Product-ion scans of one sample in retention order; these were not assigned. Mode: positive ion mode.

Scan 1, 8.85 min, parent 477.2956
MZ <- c(98.9828, 116.9915, 253.0436, 267.1697, 310.1122, 365.1661, 421.2309, 435.3620, 436.3620)
h <- c(100, 7, 6, 14, 5, 13, 6, 19, 5)

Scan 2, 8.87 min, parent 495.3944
MZ <- c(98.9835, 99.0760, 116.9897, 119.0789, 146.0942, 161.0757, 177.1280, 187.0256, 253.0443, 267.1771, 292.2222, 435.3607, 457.3472, 458.3562)
h <- c(100, 5, 6, 6, 5, 6, 5, 4, 5, 6, 4, 17, 10, 4)

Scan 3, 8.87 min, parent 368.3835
MZ <- c(87.0368, 88.0720, 117.0926, 125.0933, 136.1179, 172.1669, 200.2000, 207.0586, 207.2151, 222.2284, 291.2954, 292.3634, 349.3199, 368.3875)
h <- c(6, 7, 6, 9, 7, 13, 7, 6, 6, 8, 7, 10, 7, 100)

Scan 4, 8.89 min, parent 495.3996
MZ <- c(98.9829, 109.1001, 129.1092, 155.0205, 187.0330, 267.1732, 268.1789, 290.8426, 435.3633, 436.3611, 453.3307, 457.3396, 493.5488)
h <- c(100, 4, 5, 5, 5, 19, 3, 3, 13, 4, 5, 8, 6)

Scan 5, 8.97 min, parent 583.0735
MZ <- c(115.0719, 117.0882, 175.1309, 214.1397, 243.0773, 306.2005, 342.2161, 407.2677, 535.5206, 536.5215, 558.0111, 558.0472, 580.3379, 580.5493)
h <- c(75, 100, 61, 46, 39, 37, 42, 39, 44, 59, 62, 49, 38, 64)

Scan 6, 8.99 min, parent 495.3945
MZ <- c(98.9835, 116.9944, 137.0949, 145.0828, 157.1187, 221.1448, 267.1706, 268.1776, 270.3058, 435.3629, 436.3609, 457.3436, 492.5467, 493.4170)
h <- c(100, 10, 4, 6, 5, 5, 21, 4, 4, 17, 8, 16, 4, 6)

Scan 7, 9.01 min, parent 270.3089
MZ <- c(95.0825, 99.1158, 100.9801, 223.1336, 227.2556, 239.9620, 253.1216)
h <- c(100, 78, 83, 67, 50, 86, 44)

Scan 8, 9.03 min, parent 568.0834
MZ <- c(117.0887, 281.2946, 282.2790, 283.2819, 299.3057, 309.3259, 310.3107, 311.3134, 327.3346, 328.3369, 565.5669, 566.5712)
h <- c(4, 15, 85, 18, 18, 11, 100, 20, 16, 3, 79, 41)

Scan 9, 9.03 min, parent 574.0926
MZ <- c(81.0315, 87.0423, 117.0896, 118.0913, 175.1342, 186.1230, 204.1513, 215.1434, 233.1740, 244.1671, 291.2147, 331.2402, 332.2259, 389.2499)
h <- c(27, 24, 100, 25, 35, 16, 18, 20, 30, 33, 22, 12, 12, 17)

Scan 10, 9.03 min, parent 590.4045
MZ <- c(117.0891, 175.1346, 233.1765, 310.3046, 311.3338, 366.2825, 419.1224, 531.2423, 572.4601, 587.5469, 587.6271, 588.3356, 588.5499, 590.4047)
h <- c(11, 10, 12, 20, 9, 9, 10, 19, 8, 100, 8, 13, 69, 31)

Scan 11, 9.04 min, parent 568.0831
MZ <- c(117.0896, 175.1318, 281.2949, 282.2788, 283.2790, 299.3052, 300.3069, 309.3258, 310.3110, 311.3147, 327.3359, 328.3408, 565.5676, 566.5710)
h <- c(11, 6, 10, 66, 14, 13, 4, 12, 58, 14, 15, 4, 100, 51)

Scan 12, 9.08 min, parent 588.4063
MZ <- c(87.0444, 89.0560, 99.0793, 115.0758, 117.0957, 135.0987, 175.1326, 204.1561, 204.9720, 228.9805, 291.2323, 331.9530, 453.2174, 585.3926)
h <- c(69, 56, 67, 52, 52, 80, 52, 100, 50, 64, 80, 59, 50, 55)

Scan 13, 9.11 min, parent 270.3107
MZ <- c(85.0989, 95.0848, 98.9834, 127.1480, 148.0895, 208.1184, 210.1960, 227.0905)
h <- c(100, 38, 31, 28, 39, 40, 35, 36)

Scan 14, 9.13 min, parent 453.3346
MZ <- c(98.9849, 187.0349, 234.1797, 243.2064, 288.0706, 289.2012, 363.1810, 390.9836, 419.3333, 422.8961, 435.3602, 437.4073, 451.0911, 453.3318)
h <- c(22, 100, 4, 6, 9, 4, 5, 5, 6, 6, 5, 4, 4, 79)

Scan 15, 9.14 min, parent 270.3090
MZ <- c(85.1007, 95.0840, 190.1027, 201.2000, 239.0880, 254.1652)
h <- c(100, 50, 29, 29, 48, 46)

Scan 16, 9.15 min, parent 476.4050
MZ <- c(98.9835, 116.9941, 267.1708, 431.3537, 432.3559, 434.9991, 435.3602, 436.3627, 474.3137)
h <- c(100, 8, 8, 15, 5, 3, 19, 7, 3)

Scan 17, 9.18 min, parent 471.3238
MZ <- c(109.0953, 133.0901, 138.0550, 191.1050, 216.1315, 416.0922, 423.3656, 431.3524, 466.4540, 468.4890, 468.5496, 469.1535, 469.3698, 471.3304)
h <- c(10, 9, 9, 9, 8, 9, 8, 7, 10, 18, 10, 10, 8, 100)

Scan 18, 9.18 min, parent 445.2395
MZ <- c(82.9430, 97.1040, 149.0220, 167.0329, 193.0787, 207.1716, 314.1931, 341.1881, 399.2266, 430.1106, 431.0825, 443.1382, 443.3361, 445.2385)
h <- c(6, 10, 19, 7, 9, 6, 7, 14, 8, 8, 7, 7, 31, 100)

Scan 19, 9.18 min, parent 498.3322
MZ <- c(88.0486, 90.9765, 98.9828, 262.1706, 432.3676, 435.3569, 436.3599, 454.3365, 457.3348, 458.3395, 475.4034, 495.5700, 496.5668, 498.3361)
h <- c(10, 10, 100, 11, 11, 18, 20, 34, 31, 14, 17, 93, 25, 15)

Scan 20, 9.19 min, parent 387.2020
MZ <- c(135.1217, 205.1515, 207.1138, 225.0427, 227.0858, 248.9869, 283.1543, 314.1272, 323.1582, 341.1936, 385.2583, 385.2896, 385.3417, 387.1965)
h <- c(9, 5, 5, 12, 6, 6, 7, 7, 5, 24, 21, 22, 4, 100)

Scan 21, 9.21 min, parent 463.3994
MZ <- c(98.9833, 116.9936, 126.0170, 127.1148, 149.1270, 161.1290, 181.0405, 225.0387, 227.0397, 267.1746, 299.0574, 352.0863, 409.3467, 458.1573)
h <- c(100, 7, 8, 21, 7, 7, 11, 7, 7, 7, 13, 12, 7, 8)

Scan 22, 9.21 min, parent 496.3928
MZ <- c(98.9836, 116.9977, 149.1313, 187.0338, 230.2502, 267.1732, 373.2659, 396.3181, 431.3634, 435.3575, 436.3688, 453.3313, 454.3413, 494.5654)
h <- c(100, 6, 4, 16, 6, 24, 6, 4, 6, 17, 9, 24, 11, 94)

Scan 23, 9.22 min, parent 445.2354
MZ <- c(85.0616, 107.0873, 111.1149, 167.0491, 177.1076, 268.9231, 309.2048, 359.0145, 385.2610, 399.2357, 442.3586, 443.3004, 443.3406, 445.2410)
h <- c(8, 9, 11, 11, 15, 10, 10, 10, 11, 12, 14, 10, 78, 100)

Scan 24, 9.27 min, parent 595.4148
MZ <- c(87.0420, 108.0840, 117.0903, 137.1040, 157.1025, 175.1348, 186.1245, 215.1428, 233.1796, 264.2647, 310.3097, 487.3275, 576.5696, 593.5891)
h <- c(39, 21, 91, 24, 21, 60, 26, 21, 25, 42, 100, 16, 36, 25)

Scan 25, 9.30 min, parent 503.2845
MZ <- c(219.8770, 287.2049, 310.9706, 367.1224, 387.2390, 399.2362, 443.3321, 457.2864, 471.4203, 477.4106, 487.2661, 501.3335, 501.3640, 503.2838)
h <- c(9, 7, 9, 10, 14, 10, 13, 13, 11, 15, 8, 15, 16, 100)

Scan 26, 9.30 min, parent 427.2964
MZ <- c(90.9765, 137.0948, 149.0900, 165.0916, 175.1447, 207.0975, 223.0551, 249.2596, 253.1899, 336.1275, 425.1788, 425.3255, 425.4652, 427.2998)
h <- c(7, 9, 9, 49, 6, 9, 7, 7, 11, 9, 7, 7, 12, 100)

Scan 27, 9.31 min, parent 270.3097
MZ <- c(85.0975, 109.1041, 127.1118, 128.1543, 139.0614, 184.8868, 190.0972, 207.1989, 245.9604, 253.1989)
h <- c(82, 75, 75, 71, 100, 89, 79, 79, 93, 61)

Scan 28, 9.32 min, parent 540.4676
MZ <- c(87.0427, 105.0708, 117.0970, 185.1356, 281.2945, 282.2809, 283.2807, 284.2933, 299.3046, 310.3044, 537.2546, 537.5353, 538.5447, 540.4703)
h <- c(38, 15, 15, 16, 23, 85, 50, 33, 18, 24, 13, 100, 19, 49)

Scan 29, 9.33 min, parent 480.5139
MZ <- c(98.9819, 100.9856, 116.9943, 169.1039, 256.2635, 267.1657, 285.2992, 309.1270, 328.1607, 435.3606, 463.4141, 465.3609, 477.2814, 480.5179)
h <- c(44, 7, 8, 7, 9, 12, 8, 8, 9, 15, 7, 10, 7, 100)

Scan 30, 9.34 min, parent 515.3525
MZ <- c(84.0424, 98.9832, 133.0869, 176.9734, 190.8989, 254.2885, 267.1681, 274.2766, 283.0299, 283.2601, 378.3231, 512.5043, 513.3880, 515.3546)
h <- c(24, 22, 6, 6, 7, 8, 5, 5, 5, 6, 5, 8, 5, 100)

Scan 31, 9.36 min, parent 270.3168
MZ <- c(88.0725, 95.0867, 112.0356, 150.1333, 235.1281, 270.3174)
h <- c(12, 6, 6, 7, 6, 100)

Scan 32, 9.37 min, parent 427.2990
MZ <- c(120.0929, 137.0629, 137.1268, 147.1179, 151.0819, 155.0527, 164.1151, 165.0899, 215.1846, 239.1404, 319.3056, 425.3448, 425.4167, 427.3018)
h <- c(5, 5, 6, 5, 8, 5, 5, 19, 6, 5, 7, 8, 5, 100)

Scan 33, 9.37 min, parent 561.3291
MZ <- c(78.9431, 87.0433, 124.0873, 149.1292, 243.9412, 282.2817, 296.3111, 310.3066, 375.2744, 399.2393, 515.3131, 559.3762, 559.5178, 561.3228)
h <- c(8, 7, 45, 8, 8, 55, 8, 24, 9, 8, 9, 81, 20, 100)

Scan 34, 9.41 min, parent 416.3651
MZ <- c(108.8721, 119.0835, 150.0662, 150.0999, 151.0762, 161.0580, 163.1100, 191.1126, 204.1055, 341.1938, 343.1986, 395.2571, 414.3105, 416.3650)
h <- c(5, 26, 11, 6, 36, 5, 5, 11, 7, 7, 9, 11, 6, 100)

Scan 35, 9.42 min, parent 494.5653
MZ <- c(98.9834, 141.1662, 146.1032, 175.1478, 267.1699, 289.1820, 416.9810, 435.3586, 435.7343, 436.3656, 453.3294, 457.3341, 492.5568, 494.5653)
h <- c(59, 4, 5, 4, 9, 7, 4, 10, 4, 14, 7, 4, 4, 100)

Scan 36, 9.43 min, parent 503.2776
MZ <- c(82.9486, 97.0629, 98.9817, 141.8699, 173.1504, 183.0636, 209.1973, 240.2660, 296.2134, 441.6700, 443.3379, 501.3435, 501.3723, 503.2798)
h <- c(5, 6, 5, 6, 5, 5, 7, 5, 5, 6, 5, 7, 7, 100)

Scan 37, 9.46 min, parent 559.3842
MZ <- c(87.0418, 89.0590, 124.0867, 157.1246, 172.1390, 203.1211, 267.0466, 272.7164, 457.2766, 480.5109, 515.3207, 556.3605, 557.3806, 559.3835)
h <- c(18, 9, 54, 10, 9, 11, 11, 11, 18, 9, 20, 12, 11, 100)

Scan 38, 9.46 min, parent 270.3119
MZ <- c(89.0571, 185.0803, 215.1797, 228.2323, 270.3156)
h <- c(6, 5, 6, 7, 100)

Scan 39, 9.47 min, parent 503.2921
MZ <- c(117.0844, 175.1300, 195.0880, 227.1674, 357.1959, 396.0444, 400.2040, 455.3375, 457.2794, 458.2785, 460.0843, 465.3084, 489.3932, 501.3651)
h <- c(47, 21, 28, 21, 32, 40, 20, 22, 52, 24, 23, 23, 20, 100)

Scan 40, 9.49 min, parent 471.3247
MZ <- c(189.1285, 205.1048, 218.0113, 233.1999, 240.2657, 268.1503, 408.2198, 424.8173, 451.3673, 468.3119, 468.5324, 469.2343, 469.3247, 471.3288)
h <- c(5, 6, 4, 6, 5, 6, 7, 4, 5, 5, 7, 5, 5, 100)

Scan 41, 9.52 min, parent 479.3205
MZ <- c(87.0432, 98.9835, 118.8435, 145.0892, 167.0778, 225.1198, 228.2337, 256.2623, 267.1718, 338.8421, 431.3508, 435.3515, 477.4500, 479.3268)
h <- c(10, 100, 8, 7, 7, 8, 11, 14, 21, 7, 7, 15, 8, 83)

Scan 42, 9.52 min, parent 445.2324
MZ <- c(107.9555, 117.0732, 139.0762, 217.1183, 225.1144, 255.0412, 299.1541, 376.9384, 399.1653, 399.2381, 439.7348, 442.4404, 443.2475, 443.3380)
h <- c(13, 15, 17, 20, 15, 16, 15, 14, 18, 46, 14, 17, 14, 100)

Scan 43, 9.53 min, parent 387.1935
MZ <- c(103.0487, 114.0936, 174.1040, 181.0643, 183.0429, 187.1866, 225.0355, 295.1923, 341.1925, 341.3135, 342.1944, 385.1941, 385.2611, 387.1974)
h <- c(4, 4, 4, 4, 4, 5, 7, 3, 22, 3, 3, 4, 25, 100)

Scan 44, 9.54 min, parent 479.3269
MZ <- c(87.0444, 98.9843, 116.9936, 125.1304, 151.1505, 223.0656, 237.9178, 267.1687, 277.1776, 282.2912, 285.2860, 431.3541, 435.3596, 479.3206)
h <- c(7, 100, 16, 9, 8, 9, 8, 12, 9, 8, 11, 14, 14, 83)

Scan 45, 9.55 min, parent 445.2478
MZ <- c(111.0797, 149.1285, 263.1656, 281.0951, 283.1448, 352.3163, 353.2292, 399.2267, 405.1530, 425.2327, 429.0969, 443.2157, 443.3343, 445.2428)
h <- c(4, 3, 4, 3, 4, 4, 5, 5, 5, 3, 3, 4, 41, 100)

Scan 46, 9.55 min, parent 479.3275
MZ <- c(87.0436, 98.9833, 116.9925, 142.9482, 189.1262, 256.2650, 267.1685, 398.9839, 431.3514, 435.3672, 436.3683, 476.4477, 477.2931, 479.3235)
h <- c(6, 100, 21, 6, 7, 8, 19, 7, 9, 21, 8, 8, 10, 89)

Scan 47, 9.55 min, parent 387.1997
MZ <- c(133.0865, 151.1510, 167.0612, 209.1443, 239.0084, 322.9706, 324.3252, 326.1669, 341.2013, 385.2192, 385.2585, 385.2917, 385.3492, 387.1986)
h <- c(8, 4, 4, 6, 4, 3, 3, 8, 13, 4, 30, 19, 6, 100)

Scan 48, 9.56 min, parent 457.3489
MZ <- c(85.0471, 125.1356, 137.0541, 146.1702, 154.0918, 190.8995, 193.1540, 233.1255, 345.4280, 381.1844, 409.2458, 414.1900, 453.3943, 455.3312)
h <- c(59, 57, 35, 61, 52, 50, 61, 46, 54, 39, 43, 57, 39, 100)

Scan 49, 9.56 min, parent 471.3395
MZ <- c(87.0440, 98.9785, 153.1262, 243.1118, 261.1117, 280.0732, 299.1791, 394.9572, 468.3200, 468.3777, 468.5326, 469.1292, 469.3161, 469.4426)
h <- c(77, 93, 73, 70, 80, 100, 53, 60, 60, 77, 77, 100, 67, 90)

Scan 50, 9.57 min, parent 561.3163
MZ <- c(98.9885, 124.0871, 131.0354, 145.0983, 173.9832, 181.1596, 282.2804, 299.3115, 310.3094, 322.2093, 558.1318, 559.3820, 559.5217, 561.3227)
h <- c(12, 41, 8, 8, 8, 10, 31, 11, 52, 9, 8, 100, 37, 99)

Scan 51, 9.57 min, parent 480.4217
MZ <- c(87.0436, 98.9831, 109.0996, 135.1149, 142.9473, 218.1160, 219.1217, 231.0877, 242.8106, 267.1397, 267.1797, 297.8235, 435.3576, 465.3654)
h <- c(16, 100, 19, 13, 21, 14, 16, 17, 21, 18, 31, 14, 14, 15)

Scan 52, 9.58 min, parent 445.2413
MZ <- c(129.0704, 327.2141, 399.2286, 400.2230, 405.2353, 442.4196, 443.1943, 443.2828, 443.3359, 445.2398)
h <- c(3, 3, 13, 3, 6, 3, 4, 8, 18, 100)

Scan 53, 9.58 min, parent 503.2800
MZ <- c(117.0902, 177.1571, 253.1049, 334.2150, 340.8340, 353.2560, 399.2357, 417.3012, 457.2776, 487.2762, 500.3605, 501.2989, 501.3473, 503.2831)
h <- c(6, 6, 7, 6, 6, 7, 7, 5, 9, 12, 5, 14, 20, 100)

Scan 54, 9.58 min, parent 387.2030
MZ <- c(88.0744, 151.1093, 161.1335, 221.0217, 223.0589, 236.8770, 324.3394, 329.1752, 341.1926, 366.6580, 385.2511, 385.2940, 385.3429, 387.2012)
h <- c(10, 8, 7, 9, 11, 11, 14, 9, 16, 9, 38, 20, 8, 100)

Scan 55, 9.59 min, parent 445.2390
MZ <- c(117.0905, 133.0826, 167.0322, 186.2172, 187.0388, 190.1645, 208.1413, 389.2686, 399.2329, 429.2465, 442.2863, 442.3655, 443.3385, 445.2408)
h <- c(4, 3, 3, 3, 5, 4, 3, 3, 10, 3, 4, 4, 21, 100)

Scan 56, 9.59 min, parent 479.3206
MZ <- c(98.9844, 116.9924, 124.9366, 257.1858, 267.1659, 268.1762, 358.3638, 380.1785, 431.3497, 435.3558, 436.3617, 476.4004, 477.2794, 479.3231)
h <- c(99, 10, 13, 7, 7, 7, 5, 5, 7, 8, 7, 6, 5, 100)

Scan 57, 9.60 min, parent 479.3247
MZ <- c(98.9834, 116.9930, 163.0765, 221.1236, 267.1696, 268.1712, 277.0467, 289.1872, 432.3489, 435.3672, 436.3567, 476.3005, 477.2772, 479.3231)
h <- c(88, 6, 4, 5, 16, 4, 4, 5, 4, 22, 10, 5, 5, 100)

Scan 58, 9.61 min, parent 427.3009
MZ <- c(128.1103, 165.0914, 167.0721, 221.0537, 249.2148, 319.1306, 332.2982, 381.2587, 422.4391, 424.4001, 424.4759, 425.2750, 425.3832, 427.3003)
h <- c(7, 10, 6, 10, 8, 6, 7, 6, 7, 9, 7, 7, 9, 100)

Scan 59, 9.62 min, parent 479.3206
MZ <- c(83.0840, 98.9831, 100.9890, 116.9855, 142.9496, 203.1265, 267.1751, 268.1717, 311.1386, 431.3631, 435.3536, 436.3560, 477.2798, 479.3232)
h <- c(4, 100, 5, 5, 4, 4, 13, 7, 7, 4, 12, 12, 5, 93)

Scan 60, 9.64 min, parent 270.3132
MZ <- c(84.0867, 155.1822, 215.1231, 250.2526, 270.3143)
h <- c(4, 4, 5, 4, 100)

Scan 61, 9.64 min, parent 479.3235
MZ <- c(84.0466, 98.9835, 107.0670, 124.9410, 169.1922, 189.0392, 233.0861, 267.1609, 282.2365, 381.3257, 443.2579, 476.3146, 477.2151, 479.3183)
h <- c(4, 73, 5, 8, 6, 5, 5, 10, 6, 5, 5, 5, 6, 100)

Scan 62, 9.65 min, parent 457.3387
MZ <- c(102.9523, 190.8983, 239.1086, 299.9482, 312.1616, 436.3835, 441.1767, 457.3437)
h <- c(7, 6, 7, 6, 7, 6, 9, 100)

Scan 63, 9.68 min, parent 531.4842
MZ <- c(119.0825, 156.9840, 233.1625, 269.1525, 276.1186, 285.7943, 306.0552, 327.1798, 435.2390, 512.3912, 527.9092, 529.1748, 529.3746, 531.4810)
h <- c(11, 9, 8, 9, 9, 8, 7, 11, 5, 5, 5, 7, 9, 100)

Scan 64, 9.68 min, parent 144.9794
MZ <- c(104.0429, 121.9643, 131.9597, 144.9803)
h <- c(5, 100, 31, 29)

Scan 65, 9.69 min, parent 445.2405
MZ <- c(149.0168, 177.1087, 190.1349, 213.1244, 327.2007, 360.0274, 399.2302, 427.3604, 443.1560, 443.2071, 443.2426, 443.3010, 443.3327, 445.2419)
h <- c(5, 6, 7, 8, 5, 5, 16, 5, 7, 5, 5, 15, 19, 100)

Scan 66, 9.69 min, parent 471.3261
MZ <- c(98.9772, 140.0650, 195.0988, 281.2197, 288.1659, 341.3040, 405.9903, 410.2183, 425.2843, 429.3661, 454.4319, 469.3174, 469.3584, 471.3311)
h <- c(5, 6, 7, 6, 5, 3, 4, 4, 8, 3, 3, 7, 4, 100)

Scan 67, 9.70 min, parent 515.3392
MZ <- c(80.9488, 84.0429, 98.9823, 131.0859, 256.2610, 270.3210, 290.8267, 345.1513, 376.0030, 453.1797, 471.1583, 512.4938, 513.1357, 513.3669)
h <- c(30, 100, 57, 38, 51, 33, 37, 29, 31, 38, 30, 47, 41, 70)

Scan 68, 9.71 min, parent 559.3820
MZ <- c(87.0430, 88.0452, 124.0844, 125.0840, 164.9296, 205.1290, 283.1131, 370.9068, 457.2747, 470.3974, 515.3178, 516.3159, 557.5825, 559.3798)
h <- c(14, 13, 14, 10, 7, 8, 8, 7, 14, 8, 8, 8, 10, 100)

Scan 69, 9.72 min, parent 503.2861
MZ <- c(175.0570, 268.1873, 297.1035, 399.2356, 439.2789, 443.3304, 457.1971, 457.2721, 458.2745, 481.8127, 499.4784, 501.2732, 501.3664, 503.2804)
h <- c(4, 6, 4, 6, 4, 4, 5, 14, 8, 4, 5, 6, 5, 100)

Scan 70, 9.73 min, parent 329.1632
MZ <- c(80.0585, 158.9673, 209.1459, 227.0036, 228.0983, 233.1139, 237.0323, 237.9539, 249.2535, 283.1498, 301.1408, 309.0822, 311.1619, 327.1822)
h <- c(27, 51, 44, 58, 38, 40, 40, 27, 38, 100, 29, 49, 33, 40)

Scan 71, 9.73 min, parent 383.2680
MZ <- c(87.0433, 95.0851, 117.0949, 128.1074, 147.1146, 214.9896, 244.0648, 309.3684, 321.1147, 321.3198, 338.3392, 353.1754, 381.3276)
h <- c(100, 69, 67, 73, 58, 36, 38, 47, 47, 31, 87, 35, 42)

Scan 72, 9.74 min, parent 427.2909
MZ <- c(143.1243, 165.0895, 177.0847, 201.0065, 212.1217, 237.1288, 285.1525, 347.1766, 367.2591, 383.2441, 408.3863, 425.2178)
h <- c(57, 62, 52, 52, 57, 57, 100, 45, 45, 45, 50, 52)

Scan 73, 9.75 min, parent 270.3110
MZ <- c(145.0963, 214.0967, 240.1104, 270.3149)
h <- c(5, 4, 4, 100)

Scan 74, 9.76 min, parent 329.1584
MZ <- c(80.9474, 83.0853, 241.1547, 242.8333, 283.1500, 287.3120, 326.3753, 327.1776, 327.2214, 327.2817, 327.3778, 329.1538)
h <- c(6, 10, 11, 6, 9, 7, 8, 8, 9, 10, 9, 100)

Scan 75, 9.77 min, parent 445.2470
MZ <- c(147.1141, 177.1339, 178.1146, 180.9725, 225.1128, 284.1707, 371.2302, 388.3662, 399.2400, 400.2390, 442.3977, 443.2894, 443.3365, 443.4065)
h <- c(15, 10, 11, 11, 12, 10, 11, 14, 20, 11, 16, 65, 100, 14)

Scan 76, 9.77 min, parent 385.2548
MZ <- c(191.1758, 326.2566, 341.2093, 383.2751, 383.3247, 383.3452, 383.4443, 385.2556)
h <- c(11, 10, 14, 100, 10, 9, 16, 56)

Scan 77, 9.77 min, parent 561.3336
MZ <- c(97.1022, 117.0897, 124.0838, 125.0710, 222.9830, 282.2796, 294.2768, 310.3121, 457.2786, 515.3113, 536.8663, 559.3811, 559.4445, 559.5190)
h <- c(4, 6, 17, 5, 6, 6, 6, 7, 5, 7, 8, 100, 6, 11)

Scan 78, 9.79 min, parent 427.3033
MZ <- c(86.1034, 90.9706, 133.0966, 163.0738, 165.0912, 167.0692, 179.0023, 317.2036, 338.3376, 363.2389, 425.2258, 425.2597, 425.4861, 427.3015)
h <- c(3, 4, 4, 4, 3, 4, 5, 4, 4, 4, 6, 6, 5, 100)

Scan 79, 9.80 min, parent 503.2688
MZ <- c(125.0925, 132.0770, 147.0776, 167.0667, 254.2808, 312.2918, 365.2655, 443.3597, 457.2693, 458.2879, 462.4305, 470.3391, 499.5213, 501.3558)
h <- c(38, 35, 37, 35, 48, 46, 38, 46, 100, 66, 34, 37, 51, 75)

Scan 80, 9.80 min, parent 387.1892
MZ <- c(147.0794, 153.8393, 190.9928, 218.9185, 282.1612, 334.1938, 341.1964, 348.7443, 385.1566, 385.2511, 385.2886)
h <- c(11, 17, 11, 10, 13, 13, 23, 14, 12, 100, 27)

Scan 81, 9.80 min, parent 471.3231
MZ <- c(187.0361, 203.1059, 237.2138, 263.2349, 287.2016, 362.8834, 363.1665, 389.2148, 428.3183, 468.4627, 468.5357, 468.7970, 471.3275)
h <- c(3, 3, 3, 3, 4, 4, 3, 3, 3, 5, 3, 4, 100)

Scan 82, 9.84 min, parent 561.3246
MZ <- c(121.1005, 124.0848, 227.1138, 282.2736, 309.3211, 310.3105, 415.2224, 469.2987, 515.3361, 557.7756, 559.3127, 559.3765, 559.5250, 561.3214)
h <- c(6, 11, 6, 9, 7, 13, 7, 7, 6, 6, 8, 100, 16, 99)

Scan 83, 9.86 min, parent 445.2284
MZ <- c(139.1107, 263.1591, 277.0041, 286.9676, 340.7770, 341.1880, 353.2263, 365.2995, 385.1912, 399.2311, 400.3070, 443.1380, 443.2979, 443.3273)
h <- c(16, 23, 16, 13, 20, 19, 16, 23, 16, 100, 18, 16, 69, 75)

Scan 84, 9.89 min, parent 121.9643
MZ <- c(121.9644, 122.0696, 122.0940)
h <- c(100, 7, 36)

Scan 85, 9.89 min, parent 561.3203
MZ <- c(130.1612, 144.9844, 165.0914, 167.1392, 187.1543, 282.2764, 292.1504, 310.3126, 390.9915, 515.3196, 559.3256, 559.3784, 559.5203, 561.3243)
h <- c(4, 4, 3, 3, 3, 6, 4, 7, 5, 5, 12, 62, 19, 100)

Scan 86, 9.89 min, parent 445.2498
MZ <- c(88.0718, 137.0564, 167.1035, 184.8651, 295.1786, 322.1345, 354.2640, 399.1500, 399.2257, 401.2511, 443.2505, 443.2926, 443.3344, 443.4254)
h <- c(21, 17, 18, 17, 17, 20, 19, 17, 45, 28, 26, 31, 100, 23)

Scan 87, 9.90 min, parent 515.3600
MZ <- c(137.1375, 186.9837, 187.0370, 255.0532, 256.2246, 257.2679, 283.2696, 320.1794, 411.2698, 469.3195, 512.3871, 512.5010, 513.3685, 515.3553)
h <- c(4, 6, 6, 4, 6, 4, 6, 6, 4, 4, 5, 15, 5, 100)

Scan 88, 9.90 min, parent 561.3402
MZ <- c(147.1190, 163.1481, 281.3320, 282.2790, 309.3225, 310.3037, 333.2139, 380.8831, 443.3224, 479.3203, 515.3145, 559.3254, 559.3798, 559.5212)
h <- c(10, 6, 7, 8, 6, 9, 7, 6, 6, 6, 19, 6, 100, 33)

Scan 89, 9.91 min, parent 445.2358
MZ <- c(119.0816, 157.0994, 176.1386, 249.1680, 314.0041, 321.2355, 359.0270, 399.2301, 400.2355, 404.9901, 428.3401, 443.2928, 443.3362, 445.2383)
h <- c(4, 3, 5, 3, 5, 3, 3, 8, 9, 3, 3, 21, 15, 100)

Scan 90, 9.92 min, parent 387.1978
MZ <- c(79.0502, 97.0654, 162.0067, 216.9136, 221.0407, 283.1496, 299.1434, 341.1659, 341.2005, 348.9790, 385.2645, 387.1983)
h <- c(6, 5, 5, 5, 5, 6, 5, 7, 21, 5, 15, 100)

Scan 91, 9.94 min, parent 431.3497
MZ <- c(80.9429, 85.1002, 95.0917, 98.9842, 123.1190, 178.1610, 232.0872, 285.1796, 295.1371, 391.1508, 428.3033, 429.1190, 429.2807, 429.3716)
h <- c(8, 10, 14, 100, 8, 10, 8, 7, 14, 10, 8, 7, 87, 18)

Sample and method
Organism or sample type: Homo sapiens
Instrument: maXis impact HD
Extract: 90% ethanol-water
Material: stool (fecal swab)
Method: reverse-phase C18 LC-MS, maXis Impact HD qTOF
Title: American Gut Phase 1 - Metabolomics
